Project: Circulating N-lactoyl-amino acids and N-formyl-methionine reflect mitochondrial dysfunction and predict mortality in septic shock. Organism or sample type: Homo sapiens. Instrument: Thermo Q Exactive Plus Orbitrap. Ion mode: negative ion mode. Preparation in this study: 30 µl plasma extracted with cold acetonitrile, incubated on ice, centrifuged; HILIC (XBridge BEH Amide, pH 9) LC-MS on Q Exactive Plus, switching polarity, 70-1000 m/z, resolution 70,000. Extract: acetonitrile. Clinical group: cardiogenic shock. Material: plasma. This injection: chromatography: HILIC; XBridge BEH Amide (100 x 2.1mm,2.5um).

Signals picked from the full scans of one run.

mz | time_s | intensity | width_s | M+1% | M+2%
232.966 | 380 | 1.7e4 | 186 | - | -
180.990 | 380 | 1.5e4 | 168 | - | -
108.046 | 380 | 1.4e4 | 26 | - | -
241.120 | 381 | 1.2e4 | 65 | - | -
348.007 | 382 | 1.6e4 | 13 | - | -
238.994 | 382 | 1.2e4 | 37 | - | -
105.019 | 382 | 1.1e4 | 42 | - | -
276.943 | 384 | 1.7e4 | 8 | - | -
398.124 | 384 | 1.4e4 | 219 | - | -
142.041 | 384 | 1.4e4 | 348 | - | -
110.970 | 384 | 1.2e4 | 16 | - | -
170.046 | 384 | 1.2e4 | 19 | - | -
168.989 | 384 | 1.2e4 | 9 | - | -
159.894 | 384 | 1.1e4 | 16 | - | -
160.893 | 385 | 1.3e4 | 11 | - | -
197.998 | 385 | 1.3e4 | 20 | - | -
103.022 | 385 | 1.0e4 | 48 | - | -
335.047 | 386 | 2.0e4 | 9 | - | -
581.044 | 386 | 1.8e4 | 9 | - | -
136.015 | 386 | 1.5e4 | 127 | - | -
172.965 | 386 | 1.3e4 | 19 | - | -
375.029 | 386 | 1.3e4 | 8 | - | -
158.127 | 388 | 1.4e4 | 11 | - | -
357.029 | 388 | 1.3e4 | 7 | - | -
166.015 | 388 | 1.3e4 | 93 | - | -
122.976 | 388 | 1.1e4 | 8 | - | -
118.933 | 389 | 1.7e4 | 257 | - | -
294.991 | 389 | 1.4e4 | 5 | - | -
82.954 | 389 | 1.3e4 | 123 | - | -
173.046 | 389 | 1.3e4 | 25 | - | -
242.873 | 390 | 2.1e4 | 40 | - | -
97.030 | 390 | 1.8e4 | 57 | - | -
192.088 | 390 | 1.5e4 | 37 | - | -
381.978 | 392 | 1.9e4 | 12 | - | -
446.954 | 392 | 1.7e4 | 17 | - | -
172.966 | 392 | 1.7e4 | 21 | - | -
172.883 | 392 | 1.2e4 | 11 | - | -
162.893 | 393 | 1.7e4 | 44 | - | -
191.056 | 393 | 1.5e4 | 81 | - | -
203.068 | 393 | 1.5e4 | 34 | - | -
156.030 | 393 | 1.1e4 | 22 | - | -
134.025 | 393 | 1.1e4 | 13 | - | -
300.968 | 393 | 1.1e4 | 8 | - | -
404.944 | 394 | 2.1e4 | 17 | - | -
447.991 | 394 | 1.6e4 | 30 | - | -
202.941 | 394 | 1.5e4 | 8 | - | -
476.966 | 394 | 1.2e4 | 8 | - | -
167.021 | 394 | 9.5e3 | 20 | - | -
134.916 | 396 | 2.1e4 | 16 | - | -
236.871 | 396 | 2.1e4 | 45 | - | -
342.876 | 396 | 2.0e4 | 8 | - | -
120.938 | 396 | 2.0e4 | 8 | - | -
388.913 | 396 | 2.0e4 | 13 | - | -
256.912 | 396 | 1.2e4 | 5 | - | -
174.041 | 396 | 1.1e4 | 50 | - | -
306.910 | 397 | 2.1e4 | 19 | - | -
172.965 | 397 | 1.7e4 | 20 | - | -
338.915 | 397 | 1.7e4 | 16 | - | -
339.200 | 397 | 1.6e4 | 8 | - | -
224.906 | 397 | 1.2e4 | 8 | - | -
214.071 | 397 | 1.1e4 | 13 | - | -
334.939 | 397 | 1.0e4 | 19 | - | -
133.041 | 397 | 9.8e3 | 24 | - | -
116.924 | 398 | 1.0e4 | 29 | - | -
272.064 | 398 | 9.5e3 | 19 | - | -
92.928 | 399 | 9.6e3 | 7 | - | -
73.013 | 401 | 1.2e4 | 12 | - | -
144.111 | 402 | 1.3e4 | 98 | - | -
141.067 | 402 | 1.3e4 | 11 | - | -
137.987 | 402 | 1.1e4 | 28 | - | -
283.029 | 402 | 1.0e4 | 7 | - | -
391.909 | 403 | 1.0e4 | 13 | - | -
530.993 | 405 | 1.9e4 | 9 | - | -
342.000 | 405 | 1.3e4 | 8 | - | -
288.992 | 405 | 1.2e4 | 8 | - | -
597.022 | 406 | 2.1e4 | 28 | - | -
333.023 | 406 | 2.0e4 | 9 | - | -
313.065 | 406 | 1.9e4 | 34 | - | -
210.973 | 406 | 1.6e4 | 65 | - | -
335.048 | 406 | 1.3e4 | 12 | - | -
538.980 | 406 | 1.2e4 | 16 | - | -
145.014 | 406 | 1.1e4 | 9 | - | -
185.046 | 406 | 9.7e3 | 7 | - | -
351.998 | 406 | 8.4e3 | 11 | - | -
172.952 | 407 | 1.7e4 | 17 | - | -
170.046 | 407 | 1.1e4 | 24 | - | -
118.051 | 409 | 1.0e4 | 9 | - | -
124.052 | 410 | 1.2e4 | 19 | - | -
120.017 | 411 | 1.1e4 | 12 | - | -
158.127 | 411 | 9.5e3 | 15 | - | -
270.889 | 413 | 1.2e4 | 37 | - | -
228.932 | 414 | 1.3e4 | 53 | - | -
180.042 | 414 | 1.0e4 | 38 | - | -
136.015 | 415 | 1.3e4 | 21 | - | -
431.023 | 417 | 1.1e4 | 13 | - | -
105.019 | 418 | 1.3e4 | 16 | - | -
108.007 | 418 | 1.0e4 | 13 | - | -
138.911 | 418 | 9.5e3 | 15 | - | -
408.912 | 419 | 1.1e4 | 11 | - | -
236.015 | 419 | 9.3e3 | 15 | - | -
